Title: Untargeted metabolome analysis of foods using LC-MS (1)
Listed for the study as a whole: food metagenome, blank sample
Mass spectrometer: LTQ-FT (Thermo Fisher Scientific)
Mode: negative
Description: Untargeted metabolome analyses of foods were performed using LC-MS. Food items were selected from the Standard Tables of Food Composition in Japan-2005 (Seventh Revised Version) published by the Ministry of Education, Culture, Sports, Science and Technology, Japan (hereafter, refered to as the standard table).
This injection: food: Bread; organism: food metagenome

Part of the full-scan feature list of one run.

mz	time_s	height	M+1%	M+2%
836.281	726	3.8e5	30	23
998.335	726	3.4e5	41	31
609.189	726	2.6e5	20	-
1160.389	726	1.1e5	44	31
267.072	726	8.6e4	-	-
1056.294	726	6.9e4	39	55
894.240	726	6.7e4	28	43
613.822	726	5.1e4	-	-
656.217	728	2.4e5	23	27
1115.414	728	1.9e5	46	34
1173.373	728	5.5e4	57	45
494.165	730	2.6e5	18	31
953.360	730	2.6e5	36	23
1232.494	730	9.7e4	54	36
1011.319	730	9.0e4	32	56
1070.440	732	2.3e5	39	29
728.322	732	1.2e5	25	31
217.030	732	9.7e4	-	-
611.244	732	6.2e4	23	36
1187.519	733	9.3e4	54	34
746.333	733	8.6e4	30	29
908.387	733	6.8e4	44	31
845.402	733	6.1e4	28	29
890.376	733	5.9e4	44	27
982.424	737	1.3e5	40	32
1099.503	737	6.5e4	56	39
820.370	737	5.9e4	27	24
406.149	737	4.8e4	-	-
865.344	739	1.0e5	31	25
894.407	739	5.1e4	35	-
289.070	740	3.3e5	8	29
923.303	740	5.2e4	40	57
631.186	742	5.2e4	26	30
359.075	749	5.4e4	-	-
191.056	749	5.1e4	9	-
581.149	753	4.1e5	20	29
533.173	753	7.7e4	17	-
923.266	753	4.6e4	34	25
359.075	758	6.7e4	14	29
1085.320	758	4.7e4	40	29
743.201	760	8.5e5	26	25
801.161	760	8.4e4	23	55
467.117	764	2.0e5	13	2
833.233	764	1.8e5	26	8
753.231	764	7.1e4	24	-
671.181	767	1.1e5	21	-
629.170	767	8.0e4	19	-
863.245	771	5.8e4	28	24
379.083	783	7.5e4	-	-
891.276	789	7.8e4	36	28
642.166	791	4.1e5	20	27
281.088	791	1.1e5	10	-
606.190	791	9.1e4	19	-
652.195	791	8.4e4	18	-
623.204	791	5.0e4	19	-
243.062	796	8.0e4	-	-
581.149	798	6.8e5	21	30
591.178	798	2.6e5	16	-
419.096	798	1.2e5	13	29
947.267	798	8.5e4	39	30
545.173	798	6.4e4	18	-
639.108	798	5.5e4	21	70
1007.287	800	2.7e5	39	27
1017.317	800	1.9e5	40	-
323.029	800	4.9e4	-	-
827.267	802	2.6e5	27	-
679.194	802	2.5e5	-	-
883.258	802	1.1e5	-	-
1045.312	802	8.9e4	-	-
699.197	804	3.2e5	21	-
665.214	804	3.2e5	22	5
757.203	804	2.3e5	-	-
416.106	804	1.1e5	15	-
1267.387	804	1.0e5	-	-
729.222	804	6.4e4	24	29
577.199	804	5.6e4	25	-
723.220	804	5.5e4	-	-
724.216	804	5.4e4	-	-
1179.371	804	5.1e4	53	14
601.153	806	1.3e5	-	-
567.170	806	1.0e5	18	33
282.084	806	7.2e4	-	-
318.061	806	5.3e4	-	-
405.117	806	5.2e4	18	33
377.085	871	1.5e5	-	-
539.138	890	1.3e5	-	-
621.188	1005	5.6e4	20	5
701.191	1034	6.5e4	-	-
711.219	1037	5.6e4	21	-
549.167	1106	5.8e4	19	3
431.141	1120	5.1e4	14	-
753.231	1123	5.3e4	65	22
743.202	1123	4.7e4	25	25
855.263	1123	4.7e4	-	-
674.215	1126	8.3e4	-	-
1119.348	1126	6.6e4	42	-
441.125	1126	5.8e4	15	-
735.232	1126	5.3e4	-	-
841.284	1126	5.2e4	28	-
581.149	1126	4.7e4	19	28
